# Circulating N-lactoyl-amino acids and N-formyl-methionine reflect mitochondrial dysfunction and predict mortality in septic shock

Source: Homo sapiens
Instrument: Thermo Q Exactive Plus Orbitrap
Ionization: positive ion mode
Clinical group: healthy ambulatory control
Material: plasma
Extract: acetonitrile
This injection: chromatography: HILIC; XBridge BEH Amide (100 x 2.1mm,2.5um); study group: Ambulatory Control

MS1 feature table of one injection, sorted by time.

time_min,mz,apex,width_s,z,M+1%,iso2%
9.02,443.986,1.0e5,77,-,-,-
9.02,159.149,8.8e4,28,-,-,-
9.02,471.976,7.1e4,81,-,-,-
9.02,236.096,6.1e4,77,-,-,-
9.02,734.975,5.5e4,44,-,-,-
9.02,445.968,5.0e4,77,-,-,-
9.02,176.103,4.8e4,84,-,-,-
9.02,467.950,3.3e4,82,-,-,-
9.04,315.095,3.9e4,43,-,-,-
9.04,708.037,3.7e4,40,1,28,-
9.08,390.976,5.4e4,67,-,-,-
9.11,331.054,2.3e5,78,-,-,-
9.11,405.947,1.0e5,77,-,-,-
9.11,324.001,8.5e4,79,-,-,-
9.13,712.993,6.3e4,47,-,-,-
9.15,347.012,3.1e5,66,1,18,-
9.15,344.014,1.8e5,64,-,-,-
9.15,365.996,6.0e4,69,-,-,-
9.15,363.036,4.6e4,71,-,-,-
9.17,691.011,3.5e4,47,-,-,-
9.17,756.957,3.5e4,48,-,-,-
9.34,147.076,6.1e5,19,-,-,-
9.34,315.099,5.2e4,71,-,-,-
9.60,346.019,4.6e4,58,-,-,-
9.65,118.123,3.8e5,109,-,-,-
9.65,119.082,3.9e4,312,-,-,-
9.73,89.035,9.2e4,407,-,-,-
9.82,147.113,7.4e5,8,-,-,-
9.84,142.948,5.4e5,99,-,-,-
9.84,154.061,3.4e4,18,-,-,-
9.86,339.038,1.2e5,186,1,12,-
9.93,147.113,6.9e5,32,-,-,-
9.93,142.948,5.6e5,9,-,-,-
10.08,156.077,6.9e5,45,-,-,-
10.30,142.948,5.6e5,20,-,-,-
10.30,164.930,3.4e5,252,-,-,-
10.32,154.061,3.3e4,44,-,-,-
10.43,128.953,7.6e5,128,-,-,-
10.43,142.948,5.8e5,11,-,-,-
10.43,158.922,7.0e4,305,-,-,-
10.68,169.058,3.3e4,195,-,-,-
10.70,107.967,4.9e4,172,-,-,-
10.72,361.019,5.5e4,187,-,-,-
10.85,175.119,7.8e5,15,-,-,-
10.85,147.113,5.2e5,12,-,-,-
10.94,236.899,4.6e4,196,-,-,-
11.01,242.907,6.8e4,202,-,-,-
11.07,122.081,8.5e5,49,-,-,-
11.07,142.948,6.0e5,24,-,-,-
11.07,156.077,5.0e5,52,-,-,-
11.07,116.071,4.5e5,195,-,-,-
11.07,340.884,4.3e4,186,-,-,-
11.10,154.061,4.2e4,194,-,-,-
11.21,220.925,2.4e5,239,-,-,-
11.21,262.907,8.5e4,204,-,-,-
11.29,142.948,5.7e5,22,-,-,-
11.62,300.892,7.2e4,198,-,-,-
11.76,139.050,3.5e4,95,-,-,-
11.78,142.948,5.4e5,5,-,-,-
11.89,142.948,5.1e5,12,-,-,-
11.89,114.066,1.5e5,30,-,-,-
12.02,298.903,4.4e4,202,-,-,-
12.04,156.077,3.3e5,136,-,-,-
12.24,88.076,6.8e5,261,-,-,-
12.26,122.081,7.2e5,25,-,-,-
12.33,114.066,1.5e5,21,-,-,-
12.35,188.176,4.4e4,49,-,-,-
12.46,142.948,4.3e5,54,-,-,-
12.55,214.032,1.0e5,112,-,-,-
12.57,215.016,3.2e5,143,1,9,-
12.59,122.081,6.9e5,25,-,-,-
12.59,368.999,8.1e4,132,1,16,-
12.84,88.076,6.8e5,32,-,-,-
12.84,114.066,1.4e5,7,-,-,-
12.95,114.066,1.3e5,5,-,-,-
13.06,114.066,1.2e5,7,-,-,-
13.10,122.081,7.4e5,7,-,-,-
13.14,203.053,4.9e4,100,-,-,-
13.21,209.073,4.4e4,90,-,-,-
13.28,210.061,4.7e4,84,-,-,-
13.30,127.075,3.8e4,11,-,-,-
13.32,198.943,1.5e5,112,-,-,-
13.34,88.039,6.8e4,107,-,-,-
13.34,100.051,3.7e4,132,-,-,-
13.36,176.961,1.6e5,121,-,-,-
13.36,106.068,5.5e4,138,-,-,-
13.50,114.066,1.3e5,8,-,-,-
13.54,180.087,5.8e4,133,-,-,-
13.54,230.990,4.2e4,120,-,-,-
13.56,99.044,4.3e4,105,-,-,-
13.58,158.081,4.5e4,174,-,-,-
13.58,85.028,3.8e4,105,-,-,-
13.61,347.017,1.8e5,135,-,-,-
13.61,114.066,1.3e5,8,-,-,-
13.61,168.998,5.7e4,61,-,-,-
13.61,79.021,4.1e4,146,-,-,-
13.61,132.075,3.7e4,112,-,-,-
13.63,188.092,3.8e4,214,-,-,-
13.67,139.050,4.6e4,188,-,-,-
13.67,127.075,4.2e4,28,-,-,-
13.67,190.107,3.2e4,184,-,-,-
13.71,137.132,4.2e4,107,-,-,-
13.76,224.965,7.4e4,68,-,-,-
13.78,214.090,2.5e5,103,1,12,-
13.78,161.024,1.9e5,66,-,-,-
13.87,114.066,1.3e5,8,-,-,-
13.87,81.070,5.0e4,124,-,-,-
13.89,76.039,4.2e4,107,-,-,-
13.91,155.974,2.9e5,55,-,-,-
13.91,173.985,9.4e4,50,-,-,-
13.91,197.001,8.5e4,39,-,-,-
13.96,256.973,3.2e4,74,-,-,-
14.00,115.075,3.5e4,104,-,-,-
14.02,208.991,7.5e5,76,1,2,7
14.02,254.975,2.3e5,82,-,-,-
14.02,119.086,1.7e5,133,-,-,-
14.02,124.039,1.1e5,284,-,-,-
14.02,274.932,9.7e4,82,-,-,-
14.02,290.906,6.7e4,72,-,-,-
14.02,240.998,5.6e4,91,-,-,-
14.02,98.975,3.3e4,74,-,-,-
14.04,209.990,7.2e4,76,1,17,-
14.04,108.044,6.7e4,189,-,-,-
14.04,152.071,4.7e4,403,-,-,-
14.04,297.022,4.6e4,87,-,-,-
14.04,113.060,4.6e4,98,-,-,-
14.04,286.968,3.9e4,107,-,-,-
14.07,135.080,1.8e5,132,-,-,-
14.07,143.070,3.8e4,78,-,-,-
14.09,88.058,1.9e5,116,-,-,-
14.09,126.055,1.1e5,174,-,-,-
14.09,240.000,8.2e4,83,1,19,-
14.09,118.050,6.7e4,123,-,-,-
14.09,103.050,4.7e4,149,-,-,-
14.09,316.979,3.7e4,104,-,-,-
14.11,114.066,1.4e5,7,-,-,-
14.11,263.056,1.3e5,113,-,-,-
14.11,122.060,1.0e5,117,-,-,-
14.11,159.113,9.6e4,276,-,-,-
14.11,100.039,9.5e4,235,-,-,-
14.11,195.088,7.0e4,178,-,-,-
14.11,501.198,5.0e4,94,-,-,-
14.11,141.091,3.4e4,113,-,-,-
14.13,239.001,9.0e5,87,-,-,-
14.13,318.939,1.9e5,28,1,17,-
14.13,313.983,1.5e5,26,1,20,10
14.13,295.190,1.3e5,7,-,-,-
14.13,430.161,1.1e5,129,1,20,-
14.13,131.118,9.8e4,191,-,-,-
14.13,136.076,8.6e4,171,-,-,-
14.13,199.009,8.3e4,80,-,-,-
14.13,174.972,6.7e4,70,-,-,-
14.13,250.988,6.0e4,16,-,-,-
14.13,317.172,6.0e4,9,-,-,-
14.13,263.038,5.7e4,105,-,-,-
14.13,333.146,5.0e4,7,-,-,-
14.13,247.040,4.7e4,71,-,-,-
14.13,276.921,4.5e4,191,-,-,-
14.13,101.060,4.1e4,103,-,-,-
14.13,97.065,4.1e4,116,-,-,-
14.13,245.024,3.9e4,63,-,-,-
14.13,528.198,3.4e4,21,-,-,-
14.15,104.071,2.8e5,415,1,6,-
14.15,231.066,2.7e5,34,1,7,-
14.15,191.073,1.6e5,53,1,8,-
14.15,189.058,1.5e5,59,1,10,-
14.15,165.021,9.0e4,50,-,-,-
14.15,259.061,7.6e4,57,-,-,-
14.15,382.200,6.5e4,87,1,16,-
14.15,261.076,5.9e4,116,-,-,-
14.15,167.037,5.6e4,25,-,-,-
14.15,317.942,4.8e4,29,-,-,-
14.15,127.075,4.7e4,26,-,-,-
14.15,312.987,4.4e4,29,-,-,-
14.18,229.050,3.0e5,37,1,7,-
14.20,194.118,3.2e5,16,1,11,-
14.20,134.118,1.0e5,24,-,-,-
14.20,172.097,6.6e4,88,-,-,-
14.20,334.137,5.0e4,84,-,-,-
14.20,271.227,3.7e4,7,-,-,-
14.22,155.070,6.8e4,88,-,-,-
14.22,299.258,6.0e4,7,-,-,-
14.22,288.004,5.8e4,39,-,-,-
14.22,338.163,5.5e4,51,-,-,-
14.22,197.988,4.0e4,38,-,-,-
14.22,226.107,3.6e4,87,-,-,-
14.22,321.240,3.3e4,5,-,-,-
14.24,136.062,1.1e5,518,-,-,-
14.24,217.107,9.9e4,22,-,-,-
14.24,185.081,6.3e4,13,-,-,-
14.24,109.101,6.3e4,20,-,-,-
14.24,192.088,4.1e4,17,-,-,-
14.24,155.107,3.9e4,21,-,-,-
14.24,202.107,3.5e4,26,-,-,-
14.26,172.133,1.2e5,9,-,-,-
14.26,126.066,8.2e4,33,-,-,-
14.26,108.056,6.1e4,16,-,-,-
14.26,95.086,5.1e4,124,-,-,-
14.26,409.200,4.8e4,49,-,-,-
14.26,223.064,4.8e4,12,-,-,-
